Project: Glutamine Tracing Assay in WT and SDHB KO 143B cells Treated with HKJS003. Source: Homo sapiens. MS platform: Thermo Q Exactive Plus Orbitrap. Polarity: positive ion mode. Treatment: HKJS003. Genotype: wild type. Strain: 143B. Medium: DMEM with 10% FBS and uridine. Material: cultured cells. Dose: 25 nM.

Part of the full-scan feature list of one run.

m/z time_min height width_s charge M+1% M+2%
72.084 6.57 8.2e4 6 - - -
257.057 6.57 7.7e4 14 - - -
227.114 6.57 7.3e4 33 - - -
147.169 6.57 6.9e4 56 - - -
160.133 6.57 4.6e4 12 - - -
240.142 6.57 4.0e4 16 - - -
224.107 6.57 3.9e4 16 - - -
102.055 6.57 3.6e4 7 - - -
205.085 6.57 3.2e4 23 - - -
192.175 6.60 4.7e4 45 - - -
152.057 6.62 2.8e5 16 - - -
284.099 6.62 2.8e5 12 - - -
687.202 6.62 5.7e4 53 - - -
83.086 6.62 5.6e4 43 - - -
156.150 6.62 5.1e4 33 - - -
78.956 6.62 4.7e4 6 - - -
134.071 6.62 3.9e4 30 - - -
322.055 6.65 2.6e5 14 - - -
200.027 6.65 5.8e4 6 - - -
170.129 6.65 4.5e4 9 - - -
155.129 6.67 8.6e4 33 - - -
165.068 6.67 8.1e4 13 - - -
150.128 6.67 6.9e4 19 - - -
120.102 6.67 6.5e4 40 - - -
229.118 6.67 5.8e4 24 - - -
215.139 6.67 4.0e4 12 - - -
118.123 6.69 1.1e5 177 - - -
142.086 6.69 9.5e4 16 - - -
156.102 6.72 2.7e5 14 - - -
116.082 6.72 1.2e5 7 - - -
209.154 6.72 6.8e4 117 - - -
116.065 6.74 3.5e5 11 - - -
225.173 6.74 2.5e5 63 - - -
116.083 6.74 2.2e5 14 - - -
116.053 6.74 1.6e5 13 - - -
260.197 6.74 1.0e5 34 - - -
192.074 6.74 8.7e4 19 - - -
199.133 6.74 6.0e4 33 - - -
144.066 6.77 2.0e5 14 - - -
166.049 6.77 1.6e5 14 - - -
333.172 6.77 1.1e5 16 - - -
332.175 6.77 9.1e4 14 - - -
170.096 6.77 8.0e4 21 - - -
212.090 6.77 7.2e4 11 - - -
237.148 6.77 6.6e4 17 - - -
143.069 6.79 2.1e5 16 - - -
73.076 6.79 2.0e5 14 - - -
236.073 6.79 1.7e5 16 - - -
172.097 6.79 9.8e4 61 - - -
105.045 6.79 9.7e4 30 - - -
363.090 6.79 9.5e4 21 - - -
160.107 6.79 9.0e4 14 - - -
220.093 6.79 6.8e4 20 - - -
241.180 6.79 6.8e4 81 - - -
222.112 6.79 6.3e4 27 - - -
234.185 6.79 5.4e4 36 - - -
185.129 6.79 5.3e4 45 - - -
95.050 6.81 3.9e5 17 - - -
165.052 6.81 2.3e5 19 - - -
109.076 6.81 1.5e5 84 - - -
125.082 6.81 1.4e5 120 - - -
160.097 6.81 1.4e5 13 - - -
251.054 6.81 1.2e5 19 - - -
164.071 6.81 1.0e5 19 - - -
126.092 6.81 9.7e4 30 - - -
171.138 6.81 8.0e4 69 - - -
154.027 6.81 6.9e4 13 - - -
445.165 6.81 6.5e4 39 - - -
300.202 6.81 6.4e4 40 - - -
211.105 6.84 3.4e5 14 - - -
116.079 6.84 2.6e5 9 - - -
124.089 6.84 2.5e5 13 - - -
116.058 6.84 2.2e5 10 - - -
129.139 6.84 2.0e5 94 - - -
121.094 6.84 2.0e5 16 - - -
116.085 6.84 1.6e5 16 - - -
191.130 6.84 1.4e5 14 - - -
223.108 6.84 1.3e5 17 - - -
163.054 6.84 1.3e5 26 - - -
160.076 6.84 1.2e5 13 - - -
121.074 6.84 1.2e5 13 - - -
161.032 6.84 7.3e4 13 - - -
154.098 6.84 7.2e4 20 - - -
109.065 6.84 4.8e4 20 - - -
103.055 6.84 4.1e4 14 - - -
118.066 6.86 3.7e5 20 - - -
121.065 6.86 1.9e5 16 - - -
252.049 6.86 1.6e5 13 - - -
327.159 6.86 1.5e5 16 - - -
122.093 6.86 1.3e5 16 - - -
116.088 6.86 1.1e5 14 - - -
188.071 6.86 7.0e4 10 - - -
213.112 6.86 6.9e4 13 - - -
220.037 6.86 6.9e4 13 - - -
204.063 6.88 3.0e5 13 - - -
429.101 6.88 1.3e5 14 - - -
126.103 6.88 1.2e5 16 - - -
87.056 6.88 6.6e4 38 - - -
154.123 6.88 6.0e4 65 - - -
192.175 6.88 5.3e4 61 - - -
